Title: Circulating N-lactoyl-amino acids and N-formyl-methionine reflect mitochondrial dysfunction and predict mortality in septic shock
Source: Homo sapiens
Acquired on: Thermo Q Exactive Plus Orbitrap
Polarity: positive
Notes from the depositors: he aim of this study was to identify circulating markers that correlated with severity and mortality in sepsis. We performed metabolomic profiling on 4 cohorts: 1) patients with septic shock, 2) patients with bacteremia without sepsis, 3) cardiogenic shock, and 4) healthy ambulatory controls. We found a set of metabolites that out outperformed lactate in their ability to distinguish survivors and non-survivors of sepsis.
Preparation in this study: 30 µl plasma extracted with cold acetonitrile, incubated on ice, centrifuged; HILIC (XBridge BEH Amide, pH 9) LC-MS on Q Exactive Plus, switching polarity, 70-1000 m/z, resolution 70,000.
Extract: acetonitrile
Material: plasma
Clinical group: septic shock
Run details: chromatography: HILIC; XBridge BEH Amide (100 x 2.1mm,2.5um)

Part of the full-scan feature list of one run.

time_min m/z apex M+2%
3.70 311.548 5.4e4 -
3.70 664.056 4.9e4 -
3.70 418.553 4.6e4 -
3.72 393.050 8.0e5 -
3.72 456.331 6.8e5 -
3.72 285.047 5.8e5 -
3.72 395.047 4.3e5 -
3.72 283.050 3.8e5 -
3.72 389.056 3.7e5 -
3.72 170.045 3.2e5 -
3.72 181.037 2.5e5 -
3.72 275.185 2.5e5 -
3.72 344.041 2.1e5 -
3.72 167.107 1.8e5 -
3.72 124.039 1.7e5 -
3.72 153.041 1.6e5 -
3.72 397.044 1.5e5 -
3.72 230.047 1.3e5 -
3.72 307.129 1.0e5 -
3.72 197.154 7.5e4 -
3.72 445.053 7.4e4 -
3.72 161.132 6.2e4 -
3.74 462.284 7.4e5 -
3.74 130.050 6.4e5 -
3.74 224.092 3.8e5 -
3.74 235.107 3.4e5 -
3.74 319.129 2.9e5 -
3.74 279.156 1.8e5 -
3.74 136.076 1.7e5 -
3.74 302.102 1.6e5 -
3.74 239.164 1.6e5 -
3.74 444.274 1.6e5 -
3.74 313.085 1.4e5 -
3.74 205.064 1.1e5 -
3.74 257.175 9.0e4 -
3.74 303.232 8.3e4 -
3.74 108.081 8.0e4 -
3.74 168.032 7.0e4 -
3.74 337.050 6.8e4 -
3.74 185.117 6.4e4 -
